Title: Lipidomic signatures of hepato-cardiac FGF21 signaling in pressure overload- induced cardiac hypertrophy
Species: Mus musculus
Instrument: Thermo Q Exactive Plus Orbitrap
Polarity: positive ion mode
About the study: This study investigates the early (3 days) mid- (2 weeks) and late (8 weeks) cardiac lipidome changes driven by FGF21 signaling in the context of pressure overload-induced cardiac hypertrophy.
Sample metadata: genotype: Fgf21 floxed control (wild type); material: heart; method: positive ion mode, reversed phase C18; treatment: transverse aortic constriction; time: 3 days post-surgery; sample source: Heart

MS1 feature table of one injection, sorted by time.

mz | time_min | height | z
551.503 | 6.90 | 5.9e5 | -
850.558 | 6.90 | 5.2e5 | -
818.565 | 6.90 | 4.8e5 | -
198.854 | 6.90 | 4.2e5 | -
198.976 | 6.90 | 2.6e5 | -
415.211 | 6.90 | 2.3e5 | -
768.592 | 6.93 | 9.0e5 | 1
198.852 | 6.93 | 2.5e5 | -
198.982 | 6.93 | 1.8e5 | -
198.974 | 6.93 | 1.7e5 | -
344.227 | 6.95 | 1.8e5 | -
225.131 | 6.95 | 1.6e5 | -
196.632 | 6.95 | 1.5e5 | -
153.138 | 6.95 | 1.4e5 | -
167.154 | 6.97 | 1.6e6 | -
742.575 | 6.97 | 1.4e6 | 1
202.271 | 6.97 | 3.1e5 | -
552.506 | 6.97 | 1.9e5 | -
424.487 | 6.97 | 1.8e5 | -
877.640 | 6.99 | 1.5e6 | 1
891.658 | 6.99 | 1.3e6 | 1
866.636 | 6.99 | 9.7e5 | -
649.492 | 6.99 | 8.6e5 | 1
880.568 | 6.99 | 7.2e5 | -
812.515 | 6.99 | 6.6e5 | 1
717.590 | 6.99 | 4.7e5 | -
863.543 | 6.99 | 4.5e5 | -
199.871 | 6.99 | 4.2e5 | -
658.540 | 6.99 | 2.6e5 | -
199.868 | 6.99 | 2.6e5 | -
202.268 | 6.99 | 2.0e5 | -
239.148 | 6.99 | 1.9e5 | -
700.571 | 7.02 | 1.2e6 | 1
736.585 | 7.02 | 6.5e5 | -
682.562 | 7.02 | 3.5e5 | -
313.273 | 7.05 | 3.5e5 | -
757.558 | 7.05 | 2.7e5 | -
195.742 | 7.05 | 2.0e5 | -
721.556 | 7.06 | 6.4e5 | -
659.492 | 7.06 | 4.8e5 | 2
339.289 | 7.06 | 4.5e5 | -
193.577 | 7.06 | 3.2e5 | -
195.744 | 7.06 | 1.9e5 | -
226.120 | 7.08 | 2.2e5 | -
757.884 | 7.10 | 3.8e5 | -
193.709 | 7.10 | 3.4e5 | -
729.525 | 7.10 | 3.0e5 | -
197.767 | 7.10 | 2.9e5 | -
193.706 | 7.10 | 2.4e5 | -
193.699 | 7.10 | 2.2e5 | -
193.580 | 7.12 | 8.1e5 | -
189.767 | 7.12 | 5.4e5 | -
828.653 | 7.12 | 4.8e5 | -
193.578 | 7.12 | 4.5e5 | -
193.702 | 7.12 | 4.4e5 | -
780.588 | 7.12 | 4.3e5 | -
743.543 | 7.12 | 3.1e5 | -
189.764 | 7.12 | 2.6e5 | -
197.765 | 7.12 | 2.1e5 | -
514.534 | 7.12 | 2.0e5 | -
193.831 | 7.12 | 1.9e5 | -
193.829 | 7.12 | 1.7e5 | -
195.122 | 7.12 | 1.2e5 | -
759.249 | 7.15 | 3.3e5 | -
758.333 | 7.15 | 3.0e5 | -
567.910 | 7.15 | 3.0e5 | -
1490.111 | 7.15 | 2.1e5 | -
859.605 | 7.17 | 3.3e5 | -
354.284 | 7.17 | 2.9e5 | -
362.368 | 7.17 | 1.4e5 | -
445.367 | 7.17 | 1.3e5 | -
270.315 | 7.17 | 8.2e4 | -
838.558 | 7.20 | 2.0e6 | 1
171.185 | 7.20 | 1.0e6 | -
433.329 | 7.20 | 3.1e5 | -
698.514 | 7.20 | 3.0e5 | -
517.884 | 7.20 | 2.2e5 | -
429.372 | 7.22 | 2.0e6 | -
690.506 | 7.22 | 6.8e5 | 1
165.091 | 7.22 | 2.1e5 | -
170.173 | 7.22 | 1.6e5 | -
355.283 | 7.22 | 9.0e4 | -
430.381 | 7.23 | 1.7e6 | 1
619.438 | 7.23 | 3.4e5 | 3
865.650 | 7.23 | 3.3e5 | -
850.540 | 7.23 | 2.0e5 | -
458.471 | 7.23 | 1.3e5 | -
1475.150 | 7.23 | 1.3e5 | -
526.431 | 7.23 | 1.1e5 | -
226.180 | 7.23 | 8.9e4 | -
515.538 | 7.23 | 8.5e4 | -
710.513 | 7.24 | 4.5e5 | 1
884.613 | 7.24 | 2.6e5 | -
433.830 | 7.24 | 2.5e5 | -
153.138 | 7.24 | 2.3e5 | -
796.521 | 7.24 | 2.2e5 | -
850.558 | 7.26 | 1.2e6 | 1
867.564 | 7.26 | 3.7e5 | -
212.212 | 7.26 | 1.9e5 | -
951.678 | 7.26 | 1.8e5 | -
399.250 | 7.26 | 1.7e5 | -
812.526 | 7.26 | 1.5e5 | -
486.355 | 7.26 | 1.0e5 | -
208.133 | 7.26 | 7.1e4 | -
937.662 | 7.28 | 3.4e5 | 1
754.575 | 7.28 | 2.0e5 | -
482.405 | 7.28 | 1.4e5 | -
155.010 | 7.28 | 7.2e4 | -
651.535 | 7.30 | 1.9e6 | 1
824.577 | 7.30 | 5.9e5 | 1
730.576 | 7.30 | 2.6e5 | -
180.138 | 7.30 | 1.6e5 | -
369.428 | 7.30 | 1.3e5 | -
649.499 | 7.30 | 1.0e5 | -
599.469 | 7.30 | 9.3e4 | -
1498.082 | 7.31 | 3.7e5 | 1
756.554 | 7.31 | 2.1e5 | -
868.567 | 7.31 | 2.0e5 | -
486.503 | 7.31 | 2.0e5 | -
874.642 | 7.31 | 1.9e5 | -
743.578 | 7.31 | 1.9e5 | -
192.852 | 7.31 | 1.6e5 | -
195.122 | 7.31 | 1.5e5 | -
731.607 | 7.31 | 1.3e5 | -
200.569 | 7.31 | 1.2e5 | -
192.981 | 7.31 | 1.1e5 | -
183.101 | 7.31 | 9.6e4 | -
600.469 | 7.31 | 8.4e4 | -
614.483 | 7.31 | 7.2e4 | -
192.974 | 7.31 | 6.9e4 | -
200.567 | 7.31 | 6.8e4 | -
1480.034 | 7.34 | 8.6e5 | 1
599.503 | 7.34 | 7.0e5 | 1
842.565 | 7.34 | 4.9e5 | 1
826.558 | 7.34 | 2.9e5 | 1
749.616 | 7.34 | 2.7e5 | 1
558.384 | 7.34 | 2.3e5 | 3
827.625 | 7.34 | 2.1e5 | -
192.850 | 7.34 | 1.0e5 | -
290.159 | 7.34 | 9.4e4 | -
190.518 | 7.34 | 8.8e4 | -
200.207 | 7.34 | 7.2e4 | -
690.543 | 7.36 | 4.0e5 | -
762.600 | 7.36 | 2.9e5 | 1
196.270 | 7.36 | 2.8e5 | -
755.540 | 7.36 | 1.8e5 | -
783.859 | 7.36 | 1.6e5 | -
161.107 | 7.36 | 1.5e5 | -
305.302 | 7.36 | 1.4e5 | -
737.531 | 7.36 | 1.1e5 | -
684.557 | 7.36 | 1.1e5 | -
768.588 | 7.36 | 1.1e5 | -
704.558 | 7.36 | 1.0e5 | -
771.574 | 7.36 | 7.9e4 | -
788.543 | 7.37 | 1.5e6 | 1
842.636 | 7.37 | 8.1e5 | -
762.503 | 7.37 | 2.9e5 | 1
841.639 | 7.37 | 1.9e5 | -
388.253 | 7.37 | 1.4e5 | -
196.267 | 7.37 | 1.2e5 | -
731.579 | 7.37 | 1.1e5 | -
206.102 | 7.37 | 8.7e4 | -
267.158 | 7.37 | 7.9e4 | -
360.237 | 7.37 | 7.0e4 | -
722.513 | 7.39 | 2.0e5 | 1
540.447 | 7.39 | 1.2e5 | -
540.535 | 7.39 | 7.3e4 | -
327.252 | 7.39 | 6.9e4 | -
776.553 | 7.40 | 3.0e5 | -
532.889 | 7.40 | 1.5e5 | 2
785.301 | 7.40 | 1.4e5 | -
828.548 | 7.40 | 1.4e5 | -
836.524 | 7.40 | 1.3e5 | 1
616.463 | 7.40 | 1.1e5 | -
238.227 | 7.40 | 1.1e5 | -
394.352 | 7.40 | 8.2e4 | -
751.545 | 7.40 | 8.0e4 | -
227.175 | 7.40 | 7.3e4 | -
302.195 | 7.40 | 7.1e4 | -
787.577 | 7.41 | 1.2e6 | 1
804.550 | 7.41 | 4.0e5 | 1
843.641 | 7.41 | 3.6e5 | -
691.546 | 7.41 | 1.8e5 | -
512.415 | 7.41 | 1.1e5 | -
230.247 | 7.41 | 9.0e4 | -
625.494 | 7.41 | 8.3e4 | -
619.438 | 7.43 | 2.3e5 | -
495.383 | 7.43 | 1.7e5 | -
1478.112 | 7.43 | 1.4e5 | 1
814.552 | 7.43 | 1.1e5 | -
376.232 | 7.43 | 1.0e5 | -
496.420 | 7.43 | 8.3e4 | -
344.242 | 7.43 | 7.4e4 | -
239.127 | 7.43 | 6.9e4 | -
790.522 | 7.45 | 8.3e5 | 1
736.528 | 7.45 | 2.2e5 | -
768.591 | 7.45 | 1.3e5 | -
185.983 | 7.45 | 1.2e5 | -
176.128 | 7.45 | 9.5e4 | -
169.170 | 7.48 | 1.0e6 | -
928.652 | 7.48 | 1.4e5 | 1
465.332 | 7.48 | 1.0e5 | -
909.669 | 7.48 | 9.4e4 | -
788.503 | 7.48 | 8.6e4 | 1
516.331 | 7.48 | 7.7e4 | -
432.295 | 7.48 | 7.1e4 | -
816.552 | 7.50 | 1.2e6 | 1
730.541 | 7.50 | 1.1e6 | 1
702.492 | 7.50 | 8.7e5 | 2
653.551 | 7.50 | 2.3e5 | -
494.881 | 7.50 | 2.0e5 | -
1403.975 | 7.50 | 1.7e5 | 1
837.072 | 7.50 | 1.5e5 | -
197.142 | 7.50 | 9.8e4 | -
198.272 | 7.50 | 9.5e4 | -
620.442 | 7.50 | 9.4e4 | -
625.482 | 7.50 | 8.1e4 | -
814.570 | 7.52 | 1.7e6 | 1
788.523 | 7.52 | 5.4e5 | 1
468.663 | 7.52 | 2.9e5 | 3
830.546 | 7.52 | 2.1e5 | -
1486.081 | 7.52 | 2.0e5 | 1
868.641 | 7.52 | 1.9e5 | 1
341.304 | 7.52 | 1.1e5 | -
214.227 | 7.52 | 1.1e5 | -
925.700 | 7.52 | 8.4e4 | -
462.306 | 7.52 | 8.4e4 | -
402.284 | 7.52 | 7.8e4 | -
167.154 | 7.54 | 1.6e6 | -
889.579 | 7.54 | 1.4e6 | 1
625.519 | 7.54 | 9.2e5 | 1
171.185 | 7.54 | 9.0e5 | -
744.554 | 7.54 | 6.6e5 | 1
851.645 | 7.54 | 5.5e5 | 1
906.583 | 7.54 | 3.9e5 | 1
867.658 | 7.54 | 3.3e5 | 1
760.531 | 7.54 | 2.0e5 | 1
195.122 | 7.54 | 1.7e5 | -
930.607 | 7.54 | 1.6e5 | 1
781.558 | 7.54 | 1.4e5 | -
934.636 | 7.54 | 1.2e5 | -
911.560 | 7.54 | 1.1e5 | -
404.264 | 7.54 | 6.8e4 | -
777.563 | 7.56 | 1.9e5 | -
184.181 | 7.56 | 1.7e5 | -
389.397 | 7.56 | 1.7e5 | -
196.133 | 7.56 | 1.3e5 | -
654.554 | 7.56 | 1.2e5 | -
242.284 | 7.56 | 1.1e5 | -
756.590 | 7.56 | 1.1e5 | -
552.462 | 7.56 | 9.6e4 | -
799.593 | 7.56 | 9.3e4 | -
329.004 | 7.56 | 8.3e4 | -
156.138 | 7.56 | 7.6e4 | -
474.284 | 7.56 | 7.2e4 | -
836.588 | 7.58 | 2.3e5 | -
797.528 | 7.58 | 7.9e4 | -
374.341 | 7.58 | 6.8e4 | -
1482.050 | 7.60 | 4.7e5 | 1
856.581 | 7.60 | 1.6e5 | -
738.504 | 7.60 | 1.4e5 | -
167.118 | 7.60 | 1.0e5 | -
840.586 | 7.63 | 1.8e5 | -
440.357 | 7.63 | 1.4e5 | -
290.268 | 7.63 | 1.2e5 | -
866.637 | 7.66 | 3.4e5 | 1
717.563 | 7.66 | 2.6e5 | -
842.605 | 7.66 | 2.0e5 | -
179.106 | 7.66 | 1.1e5 | -
452.394 | 7.66 | 9.8e4 | -
575.503 | 7.69 | 4.6e5 | 1
747.604 | 7.69 | 2.5e5 | -
484.384 | 7.69 | 1.6e5 | -
508.273 | 7.69 | 1.1e5 | -
575.478 | 7.69 | 1.1e5 | -
171.138 | 7.69 | 1.1e5 | -
194.421 | 7.69 | 9.7e4 | -
526.292 | 7.71 | 1.8e6 | 1
167.154 | 7.71 | 1.6e6 | -
770.509 | 7.71 | 1.6e6 | 1
1494.088 | 7.71 | 5.7e5 | 1
730.517 | 7.71 | 3.4e5 | 1
762.541 | 7.71 | 2.8e5 | 1
1482.086 | 7.71 | 2.0e5 | -
910.629 | 7.71 | 1.4e5 | -
191.558 | 7.71 | 1.3e5 | -
694.497 | 7.71 | 1.1e5 | -
192.520 | 7.71 | 8.2e4 | -
508.282 | 7.72 | 1.8e6 | 1
385.273 | 7.72 | 7.9e5 | 1
730.500 | 7.72 | 3.0e5 | -
863.663 | 7.72 | 2.9e5 | -
187.256 | 7.72 | 2.9e5 | -
825.630 | 7.72 | 2.5e5 | -
731.506 | 7.72 | 2.3e5 | -
749.195 | 7.72 | 1.4e5 | -
187.253 | 7.72 | 1.4e5 | -
468.389 | 7.72 | 1.2e5 | -
189.364 | 7.72 | 1.1e5 | -
610.541 | 7.72 | 1.1e5 | -
438.297 | 7.72 | 9.1e4 | -
195.138 | 7.72 | 8.6e4 | -
849.647 | 7.75 | 1.4e6 | 1
364.260 | 7.75 | 6.4e5 | 1
641.551 | 7.75 | 3.9e5 | 1
824.607 | 7.75 | 2.5e5 | -
415.211 | 7.75 | 1.9e5 | 1
786.484 | 7.75 | 1.9e5 | -
754.535 | 7.75 | 1.9e5 | -
189.367 | 7.75 | 1.3e5 | -
170.096 | 7.75 | 1.0e5 | -
392.287 | 7.75 | 9.5e4 | -
227.127 | 7.75 | 9.3e4 | -
227.200 | 7.75 | 7.3e4 | -
827.560 | 7.77 | 1.7e5 | -
779.068 | 7.77 | 1.6e5 | -
228.195 | 7.77 | 1.3e5 | -
358.367 | 7.77 | 8.6e4 | -
824.627 | 7.79 | 4.4e5 | -
843.584 | 7.79 | 4.2e5 | 1
918.605 | 7.79 | 2.6e5 | -
152.107 | 7.79 | 1.7e5 | -
193.122 | 7.79 | 8.6e4 | -
211.133 | 7.79 | 8.6e4 | -
860.595 | 7.81 | 3.2e5 | 1
391.283 | 7.81 | 2.9e5 | -
802.573 | 7.81 | 2.6e5 | -
214.227 | 7.81 | 1.4e5 | -
913.662 | 7.81 | 1.3e5 | -
396.331 | 7.81 | 1.3e5 | -
871.616 | 7.81 | 1.0e5 | -
269.210 | 7.81 | 6.9e4 | -
372.318 | 7.81 | 6.8e4 | -
1490.055 | 7.83 | 9.7e5 | 1
627.534 | 7.83 | 5.2e5 | 1
865.642 | 7.83 | 2.6e5 | -
826.556 | 7.83 | 2.6e5 | -
167.154 | 7.86 | 1.8e6 | -
637.519 | 7.86 | 2.9e5 | 1
800.519 | 7.86 | 2.0e5 | -
756.517 | 7.86 | 1.4e5 | -
528.410 | 7.86 | 1.4e5 | -
520.048 | 7.86 | 1.3e5 | -
302.305 | 7.86 | 1.0e5 | -
432.237 | 7.86 | 8.0e4 | -
584.473 | 7.86 | 7.7e4 | -
318.315 | 7.86 | 7.2e4 | -
171.185 | 7.89 | 1.0e6 | -
601.519 | 7.89 | 3.8e5 | 1
801.079 | 7.89 | 3.4e5 | 1
534.389 | 7.89 | 3.0e5 | 3
163.075 | 7.89 | 2.7e5 | -
1484.066 | 7.89 | 2.3e5 | -
788.558 | 7.89 | 1.7e5 | 1
829.640 | 7.89 | 1.5e5 | -
757.534 | 7.89 | 1.3e5 | -
226.180 | 7.89 | 1.1e5 | -
362.216 | 7.89 | 1.0e5 | -
570.457 | 7.89 | 9.8e4 | -
258.279 | 7.89 | 8.1e4 | -
151.096 | 7.89 | 7.6e4 | -
172.152 | 7.89 | 7.0e4 | -
854.636 | 7.92 | 2.9e5 | 1
338.341 | 7.92 | 1.8e5 | -
836.588 | 7.92 | 1.8e5 | -
158.154 | 7.92 | 1.4e5 | -
1486.072 | 7.92 | 1.1e5 | -
282.278 | 7.92 | 1.1e5 | -
757.558 | 7.92 | 1.1e5 | -
653.550 | 7.92 | 1.0e5 | -
788.614 | 7.92 | 8.8e4 | -
330.227 | 7.92 | 8.2e4 | -
773.836 | 7.92 | 7.6e4 | -
195.871 | 7.92 | 6.9e4 | -
633.524 | 7.94 | 1.0e6 | 1
630.508 | 7.94 | 2.9e5 | 1
390.276 | 7.94 | 2.6e5 | -
267.158 | 7.94 | 9.0e4 | -
503.319 | 7.94 | 6.9e4 | -
804.554 | 7.96 | 2.0e6 | 1
861.646 | 7.96 | 1.3e6 | 1
875.662 | 7.96 | 7.1e5 | 1
777.535 | 7.96 | 6.1e5 | -
801.582 | 7.96 | 2.5e5 | 2
813.501 | 7.96 | 1.3e5 | -
297.242 | 7.96 | 1.1e5 | -
745.616 | 7.96 | 9.9e4 | -
193.760 | 7.96 | 9.4e4 | -
328.196 | 7.96 | 9.1e4 | -
756.591 | 7.96 | 8.0e4 | -
840.622 | 7.96 | 7.9e4 | -
614.483 | 7.96 | 7.7e4 | -
401.043 | 7.96 | 7.2e4 | -
796.524 | 7.98 | 1.8e6 | -
814.556 | 7.98 | 9.9e5 | 1
838.559 | 7.98 | 5.7e5 | 1
868.654 | 7.98 | 2.8e5 | 1
844.618 | 7.98 | 2.2e5 | 1
736.528 | 7.98 | 2.1e5 | -
208.133 | 7.98 | 1.3e5 | -
